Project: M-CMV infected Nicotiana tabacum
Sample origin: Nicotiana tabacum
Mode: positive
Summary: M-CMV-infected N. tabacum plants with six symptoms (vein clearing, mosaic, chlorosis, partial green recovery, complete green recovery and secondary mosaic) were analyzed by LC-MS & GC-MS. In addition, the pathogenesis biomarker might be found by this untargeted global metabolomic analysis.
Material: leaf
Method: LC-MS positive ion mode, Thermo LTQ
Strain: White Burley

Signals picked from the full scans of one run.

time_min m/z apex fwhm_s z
1.52 295.3 1.9e4 7 -
1.52 346.2 3.3e4 2 -
1.52 326.8 2.8e4 3 -
1.52 371.0 1.8e4 2 -
1.52 290.2 1.4e4 3 -
1.53 157.1 5.7e4 3 -
1.53 479.1 3.9e4 2 -
1.53 481.4 3.6e4 2 1
1.53 89.1 3.2e4 2 -
1.53 327.1 2.8e4 3 -
1.53 218.1 2.4e4 2 -
1.53 736.0 2.4e4 4 -
1.53 525.2 2.1e4 5 -
1.53 445.2 1.9e4 3 -
1.53 421.1 1.7e4 3 -
1.53 422.3 1.6e4 2 -
1.53 538.2 1.6e4 2 -
1.53 322.2 1.4e4 2 -
1.54 167.0 4.5e4 4 -
1.54 337.3 4.0e4 2 -
1.54 296.6 3.1e4 3 -
1.54 590.1 2.9e4 2 -
1.54 480.7 1.9e4 2 -
1.54 695.2 1.9e4 2 1
1.54 591.1 1.8e4 2 -
1.54 587.1 1.7e4 2 -
1.54 588.8 1.7e4 2 -
1.54 459.0 1.6e4 2 -
1.54 321.2 1.4e4 2 -
1.54 370.4 1.4e4 6 -
1.54 265.2 4.6e4 3 -
1.54 288.3 3.5e4 2 -
1.54 439.1 1.6e4 4 -
1.55 263.1 3.4e4 2 -
1.55 286.4 2.2e4 6 -
1.55 264.0 1.6e4 3 -
1.55 409.8 1.6e4 2 -
1.56 462.4 1.6e4 2 -
1.56 680.2 5.8e4 2 -
1.56 314.2 3.2e4 2 -
1.56 300.2 2.3e4 3 -
1.56 229.3 1.8e4 2 -
1.57 180.1 5.7e4 9 -
1.57 304.1 5.7e4 9 -
1.57 295.2 2.4e4 8 -
1.57 440.9 2.0e4 9 -
1.58 224.1 2.5e4 6 -
1.59 319.3 2.6e4 2 -
1.59 261.2 1.6e4 2 -
1.60 152.0 3.7e4 3 -
1.60 257.2 1.4e4 5 -
1.61 296.0 2.5e4 8 -
1.61 146.1 2.1e4 8 -
1.61 303.4 3.3e4 6 -
1.61 116.0 3.2e4 10 -
1.61 235.9 2.9e4 9 -
1.61 122.1 2.6e4 2 -
1.61 216.1 1.8e4 9 -
1.61 130.1 1.7e4 9 -
1.61 268.2 1.6e4 2 -
1.62 328.1 4.1e4 2 1
1.62 242.1 2.6e4 2 -
1.62 85.1 2.5e4 8 -
1.62 201.0 2.0e4 9 -
1.62 333.3 1.7e4 4 -
1.62 238.1 1.5e4 3 -
1.62 158.2 1.5e4 9 -
1.62 233.3 1.5e4 3 -
1.62 309.4 1.4e4 1 -
1.63 240.1 2.0e4 3 -
1.63 131.0 1.5e4 24 -
1.64 324.1 1.9e4 10 -
1.64 203.1 5.5e4 2 -
1.64 226.2 2.6e4 2 -
1.64 312.2 1.3e4 2 -
1.65 230.0 3.5e4 2 1
1.65 374.2 2.0e4 3 -
1.66 262.2 2.9e4 2 -
1.66 191.1 3.1e4 3 -
1.66 294.2 1.4e4 6 -
1.68 320.0 4.3e4 2 -
1.68 371.2 2.4e4 2 -
1.68 275.2 2.0e4 2 -
1.68 325.0 1.9e4 9 -
1.68 375.3 1.6e4 4 -
1.68 311.2 1.3e4 2 -
1.69 156.1 5.9e4 2 -
1.69 189.0 2.4e4 2 -
1.69 253.3 2.4e4 3 -
1.69 269.4 1.8e4 2 -
1.69 333.3 1.8e4 2 -
1.69 289.2 1.7e4 2 -
1.69 252.3 1.5e4 3 -
1.70 483.8 1.8e4 4 -
1.71 213.0 4.8e4 3 -
1.71 160.3 4.5e4 5 -
1.71 119.9 2.9e4 3 -
1.71 237.4 2.5e4 3 -
1.71 119.1 5.6e4 2 -
1.71 326.2 1.9e4 3 -
1.71 456.8 1.6e4 2 1
1.71 356.1 1.3e4 2 -
1.72 148.0 2.7e4 19 -
1.72 261.1 1.3e4 2 -
1.73 366.1 5.7e4 5 1
1.73 149.1 2.6e4 33 -
1.73 217.1 2.2e4 12 -
1.73 358.2 1.4e4 2 -
1.73 323.4 1.4e4 3 -
1.74 320.2 4.6e4 1 1
1.74 538.3 2.9e4 2 -
1.74 322.4 1.5e4 3 -
1.74 230.2 1.4e4 6 -
1.74 134.1 1.9e4 13 -
1.75 383.4 1.9e4 2 1
1.76 200.2 4.2e4 4 -
1.76 443.3 3.9e4 2 1
1.76 392.2 2.1e4 2 -
1.76 807.8 1.8e4 4 1
1.76 287.0 5.5e4 3 -
1.76 262.1 2.3e4 2 -
1.76 235.2 2.0e4 4 -
1.76 324.4 2.0e4 10 -
1.76 352.2 1.3e4 3 -
1.77 275.3 3.3e4 2 -
1.77 243.4 3.1e4 2 -
1.78 209.2 5.0e4 2 -
1.78 317.4 2.8e4 3 -
1.79 363.3 1.7e4 2 -
1.79 236.1 5.1e4 2 -
1.79 276.1 3.3e4 3 1
1.79 188.1 2.8e4 3 -
1.79 455.3 1.5e4 3 -
1.79 318.3 1.4e4 7 -
1.80 128.1 4.6e4 2 -
1.80 325.0 1.3e4 6 -
1.81 184.1 5.6e4 2 -
1.81 406.5 3.5e4 2 1
1.81 395.2 3.1e4 3 1
1.81 114.1 2.8e4 3 -
1.81 465.4 2.5e4 2 1
1.81 316.3 1.6e4 7 -
1.81 242.1 5.7e4 2 -
1.81 461.2 3.7e4 4 1
1.81 319.0 3.3e4 2 -
1.81 307.1 3.1e4 2 -
1.81 190.1 2.2e4 6 -
1.81 492.1 1.4e4 2 -
1.81 320.0 1.4e4 2 -
1.82 461.0 3.5e4 2 1
1.82 208.1 1.6e4 7 -
1.83 286.1 5.5e4 2 -
1.83 787.6 1.7e4 2 -
1.84 335.3 1.9e4 2 -
1.84 201.0 5.8e4 2 -
1.84 374.2 3.2e4 2 -
1.84 645.6 3.0e4 3 1
1.84 419.5 1.5e4 3 -
1.84 388.3 1.4e4 2 -
1.85 821.6 2.7e4 3 1
1.86 177.1 2.1e4 2 -
1.86 411.1 1.8e4 3 -
1.86 322.6 1.6e4 1 -
1.86 325.2 1.5e4 5 -
1.87 282.2 4.5e4 2 -
1.87 185.1 6.6e4 2 -
1.87 219.1 4.0e4 2 -
1.87 281.2 2.5e4 2 -
1.87 144.1 2.0e4 5 -
1.88 298.1 2.5e4 3 -
1.88 625.6 2.0e4 2 -
1.88 404.1 1.3e4 1 -
1.89 214.2 3.3e4 4 -
1.89 295.2 2.2e4 14 -
1.89 457.3 2.0e4 3 -
1.89 235.2 2.0e4 4 -
1.89 382.3 1.6e4 2 1
1.89 365.2 1.4e4 4 -
1.89 481.6 1.4e4 2 -
1.89 302.3 5.2e4 2 -
1.89 452.1 5.1e4 2 1
1.89 246.1 3.9e4 2 -
1.89 459.5 1.7e4 3 1
1.89 790.7 1.4e4 1 -
1.89 445.4 1.4e4 2 -
1.90 247.1 5.2e4 2 -
1.90 245.1 3.4e4 2 -
1.90 305.2 2.9e4 4 1
1.90 521.2 2.6e4 2 -
1.90 451.1 2.4e4 3 -
1.90 342.0 2.1e4 3 -
1.90 435.2 1.9e4 2 1
1.90 333.2 1.7e4 5 -
1.90 260.2 1.7e4 2 -
1.90 248.1 1.6e4 4 -
1.91 170.2 3.7e4 2 -
1.91 194.1 3.4e4 3 -
1.91 485.6 3.0e4 1 -
1.91 193.1 2.0e4 3 -
1.91 258.0 1.7e4 4 -
